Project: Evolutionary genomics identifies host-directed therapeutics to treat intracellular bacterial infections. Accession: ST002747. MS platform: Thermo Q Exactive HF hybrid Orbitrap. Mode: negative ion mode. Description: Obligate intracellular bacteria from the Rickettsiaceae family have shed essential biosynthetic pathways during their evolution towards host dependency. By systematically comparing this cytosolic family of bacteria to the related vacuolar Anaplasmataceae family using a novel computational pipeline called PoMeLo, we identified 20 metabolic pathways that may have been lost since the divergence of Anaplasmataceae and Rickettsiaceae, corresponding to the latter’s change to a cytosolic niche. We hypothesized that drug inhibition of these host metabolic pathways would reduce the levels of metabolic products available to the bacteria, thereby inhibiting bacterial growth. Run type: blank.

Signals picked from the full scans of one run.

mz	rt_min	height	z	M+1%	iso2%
301.7879	7.69	1.1e5	-	-	-
790.4148	7.70	9.3e4	-	-	-
757.6326	7.70	9.9e4	-	-	-
701.6052	7.70	6.7e4	-	-	-
311.9746	7.72	9.5e4	-	-	-
689.5365	7.74	7.1e4	-	-	-
792.4304	7.74	1.6e5	1	53	-
627.5221	7.74	7.1e4	-	-	-
925.5051	7.75	1.2e5	-	-	-
298.2467	7.75	7.1e4	-	-	-
301.7875	7.76	9.7e4	-	-	-
731.6171	7.76	9.1e4	-	-	-
423.2755	7.77	9.7e4	-	-	-
843.6518	7.77	8.2e4	-	-	-
301.7934	7.79	1.2e5	-	-	-
914.4268	7.80	7.9e4	-	-	-
873.7081	7.80	7.4e4	1	66	-
691.5418	7.82	8.8e4	-	-	-
793.4087	7.82	1.9e5	-	-	-
868.4464	7.82	7.1e4	-	-	-
873.6119	7.83	7.3e4	-	-	-
885.4368	7.83	2.7e5	1	54	-
869.4427	7.83	1.4e5	-	-	-
794.4124	7.84	8.9e4	-	-	-
904.4126	7.85	1.3e5	1	53	-
790.4351	7.85	2.4e5	1	46	-
787.4349	7.86	9.0e4	-	-	-
666.5404	7.86	7.1e4	-	-	-
626.5091	7.86	8.0e4	-	-	-
734.3883	7.87	1.1e5	1	47	-
828.4622	7.87	7.0e4	-	-	-
709.5310	7.89	9.7e4	-	-	-
477.4678	7.90	1.5e5	-	-	-
662.4401	7.90	1.1e5	-	-	-
886.3960	7.91	7.1e4	-	-	-
557.4943	7.92	2.9e5	1	46	-
923.4889	7.92	8.3e4	-	-	-
868.4297	7.92	7.2e4	-	-	-
1341.3195	7.93	8.1e4	-	-	-
410.1619	7.93	7.7e4	-	-	-
873.6120	7.93	6.8e4	-	-	-
841.4099	7.93	8.0e4	-	-	-
328.2363	7.93	7.0e4	-	-	-
619.4624	7.94	8.4e4	-	-	-
867.4263	7.94	1.1e5	-	-	-
561.3040	7.95	9.9e4	-	-	-
1338.3185	7.95	8.7e4	1	116	-
223.0279	7.95	7.3e4	-	-	-
640.5247	7.95	7.8e4	-	-	-
708.5279	7.97	1.5e5	-	-	-
598.5171	7.97	2.1e5	-	-	-
615.4585	7.98	8.6e4	-	-	-
465.3245	7.98	7.1e4	-	-	-
289.0869	7.98	6.8e4	-	-	-
771.6480	7.98	1.7e5	-	-	-
375.1789	7.98	1.1e5	-	-	-
378.1537	7.98	9.4e4	-	-	-
741.6368	7.98	7.5e4	-	-	-
519.4398	7.99	9.4e4	-	-	-
744.6287	7.99	8.8e4	-	-	-
681.5087	8.00	6.9e4	-	-	-
313.1644	8.00	6.9e4	-	-	-
560.3499	8.00	7.9e4	-	-	-
533.4551	8.01	2.7e5	-	-	-
497.4578	8.01	1.5e5	-	-	-
547.4405	8.01	1.4e5	-	-	-
323.1867	8.01	1.3e5	-	-	-
623.5740	8.01	1.3e5	-	-	-
397.2262	8.01	1.2e5	-	-	-
308.2678	8.01	1.0e5	-	-	-
370.2440	8.01	1.0e5	-	-	-
493.3594	8.01	8.7e4	-	-	-
393.2848	8.02	2.7e5	1	31	-
395.3891	8.02	1.7e5	-	-	-
896.3739	8.02	1.6e5	-	-	-
379.2688	8.02	1.6e5	-	-	-
387.0263	8.02	1.5e5	-	-	-
768.6734	8.02	1.5e5	-	-	-
824.6184	8.02	1.4e5	-	-	-
895.6581	8.02	1.4e5	-	-	-
789.4773	8.02	1.2e5	-	-	-
396.1464	8.02	1.1e5	-	-	-
312.1719	8.03	2.7e5	-	-	-
232.9243	8.03	2.6e5	-	-	-
874.4027	8.03	2.5e5	-	-	-
777.5937	8.03	2.5e5	-	-	-
528.4505	8.03	1.8e5	-	-	-
633.3438	8.03	1.6e5	-	-	-
337.2360	8.03	1.6e5	-	-	-
365.2671	8.03	1.6e5	-	-	-
379.2798	8.03	1.3e5	-	-	-
819.4235	8.03	1.3e5	-	-	-
339.3268	8.03	1.1e5	-	-	-
1000.5448	8.03	1.0e5	-	-	-
523.0008	8.03	9.1e4	-	-	-
445.2214	8.03	2.5e5	-	-	-
221.1542	8.03	2.3e5	-	-	-
416.0219	8.03	1.9e5	-	-	-
305.0229	8.03	1.6e5	-	-	-
407.1871	8.03	1.3e5	-	-	-
